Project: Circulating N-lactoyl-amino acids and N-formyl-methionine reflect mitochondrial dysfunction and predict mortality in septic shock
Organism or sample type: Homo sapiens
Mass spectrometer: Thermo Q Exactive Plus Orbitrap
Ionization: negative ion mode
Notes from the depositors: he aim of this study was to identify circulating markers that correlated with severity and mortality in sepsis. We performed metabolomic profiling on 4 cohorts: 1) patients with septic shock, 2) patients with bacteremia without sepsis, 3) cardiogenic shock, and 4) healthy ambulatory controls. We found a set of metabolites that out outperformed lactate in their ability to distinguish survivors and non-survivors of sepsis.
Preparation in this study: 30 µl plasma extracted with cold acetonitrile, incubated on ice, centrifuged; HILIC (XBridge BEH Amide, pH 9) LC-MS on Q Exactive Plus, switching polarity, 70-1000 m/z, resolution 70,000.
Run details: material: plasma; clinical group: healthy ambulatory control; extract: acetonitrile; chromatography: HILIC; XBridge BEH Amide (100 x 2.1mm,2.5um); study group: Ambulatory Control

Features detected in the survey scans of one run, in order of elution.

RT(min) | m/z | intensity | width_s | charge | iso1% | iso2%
8.23 | 145.040 | 5.3e4 | 16 | - | - | -
8.23 | 309.105 | 5.2e4 | 16 | - | - | -
8.23 | 126.031 | 4.4e4 | 387 | - | - | -
8.23 | 397.042 | 3.4e4 | 37 | - | - | -
8.23 | 349.097 | 3.3e4 | 20 | - | - | -
8.26 | 347.060 | 5.0e4 | 24 | - | - | -
8.26 | 201.027 | 3.1e4 | 93 | - | - | -
8.26 | 391.108 | 2.9e4 | 24 | - | - | -
8.51 | 278.001 | 4.8e4 | 88 | - | - | -
8.55 | 173.130 | 1.1e5 | 12 | - | - | -
8.55 | 344.959 | 3.3e4 | 203 | - | - | -
8.58 | 191.011 | 5.4e4 | 26 | - | - | -
8.71 | 136.033 | 5.5e5 | 103 | - | - | -
8.71 | 200.955 | 4.1e4 | 237 | - | - | -
8.79 | 191.109 | 4.3e4 | 8 | - | - | -
8.81 | 116.929 | 6.8e5 | 73 | - | - | -
8.81 | 101.025 | 2.8e5 | 427 | - | - | -
8.81 | 302.948 | 3.3e4 | 175 | - | - | -
8.81 | 200.945 | 2.9e4 | 139 | - | - | -
8.84 | 190.933 | 5.9e4 | 17 | - | - | -
8.86 | 191.011 | 9.5e4 | 21 | - | - | -
8.92 | 463.954 | 1.1e5 | 71 | - | - | -
8.92 | 465.990 | 5.5e4 | 57 | - | - | -
8.92 | 205.035 | 4.3e4 | 96 | - | - | -
8.94 | 191.027 | 1.0e5 | 70 | - | - | -
8.94 | 485.936 | 5.7e4 | 69 | - | - | -
8.96 | 710.979 | 4.0e4 | 44 | - | - | -
8.96 | 311.169 | 2.9e4 | 25 | - | - | -
8.99 | 191.013 | 1.1e5 | 52 | - | - | -
8.99 | 590.005 | 3.6e4 | 54 | - | - | -
9.01 | 122.025 | 9.6e4 | 258 | - | - | -
9.01 | 209.030 | 4.2e4 | 79 | - | - | -
9.01 | 293.998 | 4.1e4 | 43 | - | - | -
9.01 | 583.913 | 3.0e4 | 49 | - | - | -
9.03 | 688.997 | 4.8e4 | 34 | - | - | -
9.03 | 343.785 | 3.3e4 | 23 | - | - | -
9.05 | 508.001 | 7.4e4 | 70 | - | - | -
9.07 | 91.030 | 1.8e5 | 57 | - | - | -
9.07 | 343.974 | 7.6e4 | 54 | - | - | -
9.07 | 427.002 | 3.0e4 | 64 | - | - | -
9.12 | 344.013 | 5.7e4 | 57 | - | - | -
9.12 | 191.032 | 4.4e4 | 52 | - | - | -
9.12 | 543.968 | 4.1e4 | 57 | - | - | -
9.12 | 344.023 | 3.4e4 | 54 | - | - | -
9.14 | 191.011 | 1.1e5 | 71 | - | - | -
9.14 | 191.107 | 7.2e4 | 18 | - | - | -
9.14 | 344.207 | 3.3e4 | 12 | - | - | -
9.16 | 193.024 | 2.2e5 | 78 | - | - | -
9.16 | 425.998 | 1.8e5 | 67 | - | - | -
9.16 | 294.994 | 1.4e5 | 52 | - | - | -
9.16 | 112.012 | 5.9e4 | 74 | - | - | -
9.16 | 300.005 | 4.8e4 | 47 | - | - | -
9.22 | 190.036 | 1.5e5 | 73 | - | - | -
9.24 | 461.965 | 7.3e4 | 64 | - | - | -
9.33 | 118.952 | 4.0e4 | 196 | - | - | -
9.37 | 200.986 | 1.4e5 | 136 | - | - | -
9.37 | 273.891 | 5.9e4 | 70 | - | - | -
9.40 | 191.108 | 5.0e4 | 30 | - | - | -
9.42 | 190.931 | 5.8e4 | 30 | - | - | -
9.42 | 276.950 | 3.1e4 | 249 | - | - | -
9.57 | 78.959 | 4.5e5 | 354 | - | - | -
9.59 | 112.040 | 5.6e4 | 388 | - | - | -
9.66 | 190.935 | 3.3e4 | 7 | - | - | -
10.14 | 191.108 | 3.2e4 | 33 | - | - | -
10.20 | 101.061 | 7.2e5 | 74 | - | - | -
10.38 | 83.025 | 5.1e5 | 201 | - | - | -
10.49 | 260.976 | 1.7e5 | 282 | - | - | -
10.56 | 247.990 | 5.4e4 | 191 | - | - | -
10.56 | 118.918 | 4.1e4 | 130 | - | - | -
10.56 | 106.059 | 3.0e4 | 494 | - | - | -
10.84 | 91.030 | 1.5e5 | 11 | - | - | -
10.84 | 345.015 | 5.4e4 | 262 | - | - | -
10.86 | 410.988 | 3.0e4 | 137 | - | - | -
11.08 | 364.961 | 7.3e4 | 256 | - | - | -
11.11 | 191.011 | 5.4e4 | 32 | - | - | -
11.22 | 298.932 | 8.6e4 | 257 | - | - | -
11.24 | 178.973 | 4.7e5 | 298 | - | - | -
11.24 | 380.935 | 4.1e4 | 257 | - | - | -
11.28 | 122.025 | 8.9e4 | 21 | - | - | -
11.28 | 278.932 | 4.3e4 | 255 | - | - | -
11.30 | 282.958 | 1.5e5 | 270 | - | - | -
11.30 | 387.027 | 3.9e4 | 274 | - | - | -
11.33 | 305.023 | 1.0e5 | 348 | - | - | -
11.39 | 256.950 | 4.6e4 | 257 | - | - | -
11.55 | 216.929 | 8.7e4 | 283 | - | - | -
11.63 | 194.947 | 6.5e4 | 277 | - | - | -
11.70 | 174.947 | 2.9e5 | 324 | - | - | -
11.72 | 91.030 | 1.3e5 | 21 | - | - | -
11.90 | 246.950 | 4.3e4 | 211 | - | - | -
11.92 | 130.061 | 3.2e4 | 391 | - | - | -
12.10 | 91.030 | 1.2e5 | 16 | - | - | -
12.21 | 91.030 | 1.2e5 | 9 | - | - | -
12.45 | 191.011 | 6.2e4 | 128 | - | - | -
12.54 | 91.030 | 1.0e5 | 5 | - | - | -
12.58 | 191.107 | 3.5e4 | 44 | - | - | -
12.60 | 91.030 | 1.1e5 | 16 | - | - | -
12.69 | 116.972 | 3.6e4 | 9 | - | - | -
12.69 | 176.936 | 3.5e4 | 270 | - | - | -
12.74 | 191.013 | 5.4e4 | 112 | - | - | -
12.78 | 190.932 | 3.5e4 | 30 | - | - | -
13.24 | 91.030 | 1.1e5 | 30 | - | - | -
13.24 | 116.973 | 4.2e4 | 38 | - | - | -
13.31 | 173.958 | 4.2e5 | 247 | - | - | -
13.37 | 255.881 | 6.9e4 | 92 | - | - | -
13.46 | 234.914 | 5.7e4 | 197 | - | - | -
13.51 | 91.030 | 1.2e5 | 14 | - | - | -
13.51 | 99.926 | 8.9e4 | 98 | - | - | -
13.51 | 191.013 | 4.7e4 | 37 | - | - | -
13.53 | 252.925 | 9.8e4 | 62 | - | - | -
13.55 | 270.889 | 4.4e4 | 82 | - | - | -
13.57 | 143.916 | 1.8e5 | 108 | - | - | -
13.57 | 195.914 | 3.4e4 | 57 | - | - | -
13.62 | 194.899 | 3.0e4 | 11 | - | - | -
13.64 | 273.883 | 1.5e5 | 80 | - | - | -
13.64 | 91.030 | 1.1e5 | 8 | - | - | -
13.64 | 194.915 | 3.1e4 | 46 | - | - | -
13.70 | 351.870 | 3.7e4 | 50 | - | - | -
13.73 | 118.927 | 9.2e4 | 83 | - | - | -
13.73 | 284.920 | 5.9e4 | 84 | 1 | 20 | -
13.73 | 194.897 | 3.2e4 | 41 | - | - | -
13.75 | 114.934 | 1.5e5 | 90 | - | - | -
13.77 | 273.891 | 1.4e5 | 90 | - | - | -
13.77 | 91.030 | 1.2e5 | 5 | - | - | -
13.81 | 192.911 | 2.6e5 | 82 | - | - | -
13.81 | 196.904 | 2.1e5 | 82 | - | - | -
13.81 | 350.861 | 1.4e5 | 82 | - | - | -
13.81 | 172.950 | 3.3e4 | 75 | - | - | -
13.84 | 196.910 | 6.8e4 | 65 | - | - | -
13.84 | 428.838 | 3.0e4 | 59 | - | - | -
13.86 | 197.903 | 3.0e4 | 84 | - | - | -
13.90 | 116.973 | 3.5e4 | 18 | - | - | -
13.97 | 117.929 | 3.5e5 | 88 | - | - | -
13.97 | 274.881 | 7.3e4 | 82 | - | - | -
13.97 | 351.859 | 3.9e4 | 65 | - | - | -
13.99 | 233.924 | 1.2e5 | 143 | - | - | -
14.03 | 232.979 | 6.5e5 | 200 | - | - | -
14.03 | 234.976 | 6.8e4 | 116 | - | - | -
14.05 | 232.925 | 7.0e5 | 150 | - | - | -
14.05 | 292.946 | 2.0e5 | 141 | - | - | -
14.05 | 176.843 | 3.1e4 | 26 | - | - | -
14.08 | 233.978 | 6.7e4 | 157 | - | - | -
14.08 | 293.945 | 3.2e4 | 115 | - | - | -
14.10 | 91.030 | 1.4e5 | 20 | - | - | -
14.10 | 90.010 | 1.3e5 | 82 | - | - | -
14.10 | 234.922 | 7.1e4 | 147 | - | - | -
14.12 | 293.176 | 4.0e5 | 11 | 1 | 17 | -
14.12 | 467.141 | 5.8e4 | 9 | 1 | 27 | -
14.12 | 364.889 | 4.3e4 | 114 | - | - | -
14.14 | 173.958 | 5.6e5 | 49 | - | - | -
14.14 | 103.040 | 2.2e5 | 533 | - | - | -
14.14 | 248.974 | 1.4e5 | 24 | - | - | -
14.16 | 75.009 | 2.7e5 | 503 | - | - | -
14.16 | 122.025 | 1.1e5 | 178 | - | - | -
14.19 | 222.968 | 5.2e4 | 97 | - | - | -
14.19 | 112.999 | 3.7e4 | 518 | - | - | -
14.19 | 123.902 | 2.9e4 | 24 | - | - | -
14.21 | 91.030 | 3.2e5 | 7 | - | - | -
14.21 | 220.971 | 1.3e5 | 78 | - | - | -
14.21 | 265.148 | 1.3e5 | 5 | - | - | -
14.21 | 87.020 | 1.2e5 | 477 | - | - | -
14.21 | 199.171 | 8.0e4 | 8 | - | - | -
14.21 | 117.056 | 4.5e4 | 500 | - | - | -
14.21 | 157.087 | 4.1e4 | 506 | - | - | -
14.21 | 279.164 | 3.4e4 | 5 | - | - | -
14.21 | 213.186 | 2.9e4 | 5 | - | - | -
14.23 | 311.169 | 1.4e5 | 7 | - | - | -
14.23 | 227.202 | 8.9e4 | 7 | - | - | -
14.23 | 124.040 | 7.5e4 | 519 | - | - | -
14.23 | 241.218 | 5.0e4 | 8 | - | - | -
14.23 | 297.153 | 4.8e4 | 5 | - | - | -
14.23 | 226.951 | 4.1e4 | 104 | - | - | -
14.23 | 297.244 | 3.4e4 | 7 | - | - | -
14.23 | 271.228 | 3.3e4 | 7 | - | - | -
14.25 | 325.185 | 1.6e5 | 8 | 1 | 17 | -
14.25 | 92.026 | 1.4e5 | 59 | - | - | -
14.25 | 106.041 | 1.2e5 | 22 | - | - | -
14.25 | 339.200 | 8.2e4 | 7 | - | - | -
14.25 | 281.249 | 5.5e4 | 8 | - | - | -
14.25 | 269.249 | 4.0e4 | 5 | - | - | -
14.25 | 299.259 | 3.0e4 | 7 | - | - | -
14.27 | 118.041 | 1.3e5 | 20 | - | - | -
14.27 | 130.041 | 9.7e4 | 12 | - | - | -
14.27 | 167.983 | 9.4e4 | 97 | - | - | -
14.27 | 134.047 | 8.6e4 | 63 | - | - | -
14.27 | 120.057 | 7.6e4 | 16 | - | - | -
14.27 | 116.025 | 6.5e4 | 12 | - | - | -
14.27 | 168.981 | 6.0e4 | 130 | - | - | -
14.27 | 94.030 | 5.9e4 | 521 | - | - | -
14.27 | 132.057 | 5.8e4 | 14 | - | - | -
14.27 | 144.057 | 5.7e4 | 12 | - | - | -
14.27 | 235.122 | 4.9e4 | 7 | - | - | -
14.27 | 157.052 | 4.4e4 | 14 | - | - | -
14.27 | 108.021 | 3.7e4 | 54 | - | - | -
14.27 | 221.155 | 3.0e4 | 8 | - | - | -
14.30 | 352.213 | 9.2e4 | 7 | 1 | 25 | -
14.30 | 74.025 | 6.7e4 | 39 | - | - | -
14.30 | 142.041 | 6.4e4 | 13 | - | - | -
14.30 | 228.005 | 4.2e4 | 108 | - | - | -
14.30 | 292.192 | 4.1e4 | 7 | - | - | -
14.30 | 229.002 | 4.0e4 | 67 | - | - | -
